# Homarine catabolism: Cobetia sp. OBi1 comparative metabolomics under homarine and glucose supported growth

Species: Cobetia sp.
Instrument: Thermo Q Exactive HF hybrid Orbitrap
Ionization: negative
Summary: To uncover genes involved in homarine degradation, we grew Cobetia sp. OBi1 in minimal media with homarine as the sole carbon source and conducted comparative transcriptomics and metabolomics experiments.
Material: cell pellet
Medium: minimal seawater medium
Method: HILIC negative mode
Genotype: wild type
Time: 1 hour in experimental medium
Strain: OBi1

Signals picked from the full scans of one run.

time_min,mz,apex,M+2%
12.36,61.004,6.6e4,-
12.36,165.078,6.3e4,-
12.36,160.051,6.2e4,-
12.36,216.089,5.8e4,-
12.36,108.039,5.8e4,-
12.36,140.046,5.6e4,-
12.36,154.062,5.5e4,-
12.36,201.078,5.4e4,-
12.36,158.046,5.3e4,-
12.36,210.079,5.0e4,-
12.36,397.114,4.5e4,-
12.36,156.056,4.4e4,-
12.36,415.142,4.4e4,-
12.36,146.097,4.4e4,-
12.36,85.040,4.2e4,-
12.36,174.078,3.8e4,-
12.36,243.100,3.5e4,-
12.36,191.057,3.4e4,-
12.36,178.062,3.1e4,-
12.36,92.032,3.1e4,-
12.36,154.087,3.0e4,-
12.37,375.132,2.6e5,-
12.37,90.009,1.5e5,-
12.37,113.035,1.4e5,-
12.37,69.008,1.2e5,-
12.37,84.019,7.5e4,-
12.37,120.019,4.8e4,-
12.37,481.096,4.5e4,-
12.37,172.007,4.5e4,-
12.37,459.114,4.2e4,-
12.37,135.030,3.8e4,-
12.37,93.000,3.5e4,-
12.37,707.306,3.2e4,-
12.37,162.078,3.2e4,-
12.37,104.024,3.1e4,-
12.37,165.041,3.1e4,-
12.37,151.062,3.0e4,-
12.37,141.066,2.7e4,-
12.39,416.145,2.0e5,-
12.39,135.035,3.1e4,-
12.41,399.155,4.9e4,-
12.41,374.128,3.6e4,-
12.41,63.961,3.2e4,-
12.41,120.031,3.0e4,-
12.41,351.143,2.9e4,-
12.43,389.127,5.8e4,-
12.43,473.083,4.9e4,-
12.43,227.288,4.3e4,-
12.43,391.107,4.0e4,-
12.43,234.921,3.6e4,-
12.43,227.202,3.2e4,-
12.44,100.003,8.6e4,-
12.44,203.093,3.4e4,-
12.44,167.057,2.9e4,-
12.46,146.054,5.3e4,-
12.46,107.037,5.0e4,-
12.46,174.067,4.6e4,-
12.46,228.089,4.3e4,-
12.46,158.072,3.7e4,-
12.46,142.040,3.3e4,-
12.48,368.052,9.5e4,-
12.48,152.046,6.0e4,-
12.50,123.008,4.1e4,-
12.50,215.083,3.1e4,-
12.52,114.935,2.3e5,-
12.52,122.035,1.9e5,-
12.52,89.013,1.1e5,-
12.52,183.067,8.1e4,-
12.52,228.070,7.8e4,-
12.52,212.018,7.1e4,-
12.52,203.067,6.0e4,-
12.52,210.932,4.6e4,-
12.52,188.057,4.0e4,-
12.52,94.963,3.9e4,-
12.52,140.993,3.8e4,-
12.52,178.062,3.7e4,-
12.52,200.057,3.3e4,-
12.52,237.028,3.0e4,-
12.53,233.924,5.0e4,-
12.53,300.905,4.0e4,-
12.53,99.055,3.5e4,-
12.53,94.997,3.1e4,-
12.53,211.063,2.8e4,-
12.55,80.011,1.2e5,-
12.55,234.933,8.7e4,-
12.55,185.003,7.7e4,-
12.55,61.027,5.1e4,-
12.55,341.110,5.0e4,-
12.55,194.067,4.5e4,-
12.55,346.056,4.3e4,-
12.55,239.140,3.5e4,-
12.55,124.040,3.0e4,-
12.57,214.082,2.0e5,-
12.57,162.959,1.6e5,-
12.57,326.092,5.5e4,-
12.57,325.185,3.5e4,-
12.58,431.008,2.2e5,-
12.60,74.993,1.2e5,-
12.60,448.005,3.1e4,-
12.60,176.929,3.1e4,-
12.60,221.154,3.0e4,-
12.60,286.913,2.7e4,-
12.62,216.922,3.2e4,-
12.66,103.003,2.5e5,-
12.66,347.040,3.9e4,-
12.67,121.029,2.6e5,-
12.67,426.023,2.6e5,-
12.67,229.012,1.5e5,-
12.67,144.975,1.1e5,-
12.67,344.027,7.2e4,-
12.67,82.005,4.0e4,-
12.67,182.931,3.2e4,-
12.67,146.097,3.1e4,-
12.67,358.881,3.0e4,-
12.67,366.009,2.9e4,-
12.67,154.087,2.7e4,-
12.67,181.014,2.6e4,-
12.69,61.027,4.9e4,-
12.71,204.913,4.0e4,-
12.71,351.042,2.8e4,-
12.73,90.922,3.2e4,-
12.75,235.122,5.5e4,-
12.75,99.925,3.1e4,-
12.77,182.013,5.9e4,-
12.77,198.954,4.5e4,-
12.77,190.973,2.9e4,-
12.77,212.955,2.9e4,-
12.78,112.003,3.7e4,-
12.80,90.970,1.8e5,-
12.80,258.039,1.6e5,-
12.82,93.019,2.6e4,-
12.86,61.004,4.0e4,-
12.87,389.168,2.7e5,-
12.87,152.986,5.9e4,-
12.87,110.024,4.7e4,-
12.87,411.150,3.8e4,-
12.87,158.072,3.3e4,-
12.89,256.991,8.8e4,-
12.89,504.085,7.2e4,-
12.89,107.933,7.0e4,-
12.89,61.005,3.4e4,-
12.89,99.044,3.2e4,-
12.89,210.932,3.0e4,-
12.89,227.058,2.9e4,-
12.91,526.067,3.8e4,-
12.91,239.105,2.7e4,-
12.92,240.548,9.6e4,-
12.92,308.099,4.1e4,-
12.94,338.544,7.6e4,-
12.94,160.962,2.8e4,-
12.96,678.096,8.4e4,-
13.02,122.035,2.0e5,-
13.02,246.110,9.9e4,-
13.02,222.915,2.9e4,-
13.02,358.881,2.8e4,-
13.03,290.037,4.1e4,-
13.03,178.934,2.6e4,-
13.07,289.105,1.0e5,-
13.07,135.035,2.9e4,-
13.09,93.020,6.2e4,-
13.09,227.289,4.7e4,-
13.09,135.067,4.3e4,-
13.09,203.093,4.3e4,-
13.11,99.019,2.1e5,-
13.11,76.987,1.3e5,-
13.11,76.003,1.0e5,-
13.11,84.019,6.6e4,-
13.11,176.082,4.1e4,-
13.11,61.027,4.0e4,-
13.12,98.024,2.7e5,-
13.12,66.009,2.3e5,-
13.12,97.040,2.0e5,-
13.12,124.051,1.7e5,-
13.12,110.035,1.7e5,-
13.12,107.024,1.7e5,-
13.12,166.957,9.4e4,-
13.12,127.050,7.7e4,-
13.12,164.046,4.8e4,-
13.12,225.089,4.3e4,-
13.12,174.078,4.1e4,-
13.12,94.040,3.7e4,-
13.12,289.115,3.5e4,-
13.12,137.046,3.1e4,-
13.12,211.063,2.7e4,-
13.12,211.074,2.7e4,-
13.14,163.062,2.5e5,-
13.14,133.051,2.4e5,-
13.14,122.035,2.3e5,-
13.14,95.024,2.3e5,-
13.14,123.055,2.2e5,-
13.14,150.067,2.1e5,-
13.14,90.009,1.7e5,-
13.14,186.078,1.7e5,-
13.14,147.067,1.5e5,-
13.14,175.062,1.5e5,-
13.14,144.056,1.2e5,-
13.14,96.056,1.2e5,-
13.14,103.998,1.0e5,-
13.14,116.024,1.0e5,-
13.14,172.062,9.9e4,-
13.14,160.051,9.6e4,-
13.14,187.062,8.7e4,-
13.14,161.046,8.7e4,-
13.14,190.073,8.5e4,-
13.14,202.073,8.3e4,-
13.14,119.024,7.9e4,-
13.14,146.035,7.4e4,-
13.14,173.046,7.3e4,-
13.14,123.019,7.3e4,-
13.14,119.060,6.7e4,-
13.14,210.079,6.0e4,-
13.14,120.019,5.9e4,-
13.14,164.082,5.8e4,-
13.14,158.046,5.7e4,-
13.14,101.035,5.7e4,-
13.14,196.063,5.7e4,-
13.14,108.039,5.6e4,-
13.14,161.083,5.6e4,-
13.14,150.030,5.5e4,-
13.14,107.037,5.1e4,-
13.14,139.051,4.9e4,-
13.14,185.083,4.7e4,-
13.14,188.057,4.6e4,-
13.14,179.057,4.6e4,-
13.14,156.056,4.6e4,-
13.14,160.062,4.5e4,-
13.14,142.040,4.4e4,-
13.14,151.062,4.3e4,-
13.14,159.030,4.2e4,-
13.14,193.073,4.2e4,-
13.14,158.072,4.0e4,-
13.14,200.057,3.8e4,-
13.14,204.913,3.8e4,-
13.14,169.051,3.8e4,-
13.14,174.067,3.6e4,-
13.14,141.030,3.4e4,-
13.14,148.062,3.4e4,-
13.14,204.089,3.3e4,-
13.14,325.185,3.1e4,-
13.14,115.050,3.0e4,-
13.14,122.072,3.0e4,-
13.14,126.030,3.0e4,-
13.14,158.035,2.8e4,-
13.16,149.046,1.1e5,-
13.16,173.083,9.0e4,-
13.16,133.059,7.4e4,-
13.16,188.939,6.9e4,-
13.16,108.056,6.4e4,-
13.16,184.062,5.5e4,-
13.16,201.078,5.1e4,-
13.16,587.030,4.4e4,-
13.16,178.062,4.2e4,-
13.16,191.057,3.8e4,-
13.16,154.061,3.8e4,-
13.16,61.006,3.7e4,-
13.16,149.054,2.8e4,-
13.16,177.041,2.7e4,-
13.18,425.082,7.7e4,-
13.18,282.021,7.1e4,-
13.18,68.024,6.1e4,-
13.18,80.024,3.2e4,-
13.18,154.086,2.8e4,-
13.20,212.020,6.2e4,-
13.20,95.007,5.3e4,-
13.20,185.010,3.4e4,-
13.20,91.039,3.4e4,-
13.20,239.140,3.4e4,-
13.20,300.904,3.3e4,-
13.20,292.892,2.8e4,-
13.21,94.992,6.2e4,-
13.21,102.019,3.3e4,-
13.23,122.035,1.5e5,-
13.23,122.967,8.5e4,-
13.23,174.946,8.5e4,-
13.23,293.176,6.5e4,-
13.23,336.899,5.5e4,-
13.23,178.903,5.0e4,-
13.23,158.943,4.0e4,-
13.23,160.949,3.9e4,-
13.23,233.924,3.7e4,-
13.23,119.035,3.5e4,-
13.23,224.916,3.4e4,-
13.23,94.963,3.2e4,-
13.23,117.045,2.9e4,-
13.23,124.001,2.9e4,-
13.25,117.928,7.0e4,-
13.25,228.932,6.2e4,-
13.25,196.929,5.6e4,-
13.25,118.951,3.9e4,-
13.25,61.010,3.0e4,-
13.25,470.564,3.0e4,-
13.25,153.030,2.9e4,-
13.27,167.057,3.2e4,-
13.28,144.975,1.1e5,-
13.30,212.017,6.1e4,-
13.30,140.965,5.6e4,-
13.30,90.922,3.3e4,-
13.32,61.017,5.9e4,-
13.32,140.993,5.6e4,-
13.32,258.921,5.3e4,-
13.32,346.872,3.2e4,-
13.32,122.071,2.7e4,-
13.34,389.018,5.3e4,-
13.34,180.958,4.6e4,-
13.34,203.093,4.1e4,-
13.34,178.934,2.7e4,-
13.36,227.293,4.0e4,-
13.36,366.039,2.9e4,-
13.37,212.134,5.4e4,-
13.37,384.033,3.6e4,-
13.39,125.035,9.4e4,-
13.39,120.993,4.8e4,-
13.39,116.959,4.5e4,-
13.39,156.996,3.8e4,-
13.39,227.057,3.7e4,-
13.39,199.073,3.0e4,-
13.41,61.001,2.5e5,-
13.41,183.014,5.3e4,-
13.41,180.521,3.5e4,-
13.42,200.986,1.8e5,-
13.42,78.958,1.6e5,-
13.42,160.961,3.8e4,-
13.44,241.058,3.2e4,-
13.44,193.973,3.0e4,-
13.44,125.071,2.8e4,-
13.48,137.040,2.3e5,-
13.48,173.987,9.9e4,-
13.48,153.980,5.9e4,-
13.48,170.987,5.5e4,-
13.48,84.990,4.1e4,-
13.48,79.956,3.6e4,-
13.48,239.140,2.8e4,-
13.50,133.013,1.1e5,-
13.52,149.008,2.3e5,-
13.52,297.071,2.1e5,-
13.52,319.053,6.8e4,-
13.52,135.030,5.1e4,-
13.52,94.004,5.0e4,-
13.52,137.046,4.5e4,-
13.52,115.045,4.4e4,-
13.52,151.051,3.6e4,-
13.52,532.944,2.8e4,-
13.52,257.079,2.7e4,-
13.53,317.099,4.4e4,-
13.53,527.958,4.0e4,-
13.53,337.000,3.4e4,-
13.53,298.914,3.3e4,-
13.58,94.996,2.7e4,-
13.60,61.027,4.3e4,-
13.60,323.029,3.3e4,-
13.62,157.011,7.6e4,-
13.62,251.063,5.4e4,-
13.62,61.017,5.2e4,-
13.62,195.906,4.2e4,-
13.62,276.932,4.2e4,-
13.62,204.913,3.5e4,-
13.62,166.050,2.7e4,-
13.64,299.089,5.2e4,-
13.65,211.070,1.7e5,-
13.65,288.084,9.8e4,-
13.65,128.071,3.3e4,-
13.65,61.009,2.9e4,-
13.67,402.996,2.2e5,-
13.67,317.034,2.7e4,-
13.69,208.934,7.6e4,-
13.69,141.066,4.1e4,-
13.69,132.867,3.0e4,-
13.72,205.035,1.8e5,-
13.72,76.987,1.1e5,-
13.72,99.925,3.4e4,-
13.72,93.020,3.1e4,-
13.74,122.035,2.4e5,-
13.74,272.884,6.3e4,-
13.74,216.089,6.1e4,-
13.74,210.078,5.7e4,-
13.74,200.094,5.3e4,-
13.74,162.078,4.2e4,-
13.74,224.906,3.8e4,-
13.74,158.035,3.0e4,-
13.74,153.030,3.0e4,-
13.74,193.073,2.7e4,-
13.76,100.985,2.1e5,-
13.76,115.075,1.5e5,-
13.76,158.934,9.4e4,-
13.76,338.067,6.8e4,-
13.76,152.035,4.1e4,-
13.76,309.038,3.8e4,-
13.76,143.034,3.7e4,-
13.78,125.023,5.6e4,-
13.78,212.020,5.2e4,-
13.78,276.989,3.8e4,-
13.80,252.915,1.8e5,-
13.80,184.985,1.7e5,-
13.80,138.970,1.1e5,-
13.80,125.035,1.0e5,-
13.80,238.891,9.4e4,-
13.80,134.915,4.4e4,-
13.81,409.002,1.9e5,-
13.81,282.953,1.3e5,-
13.85,108.019,1.6e5,-
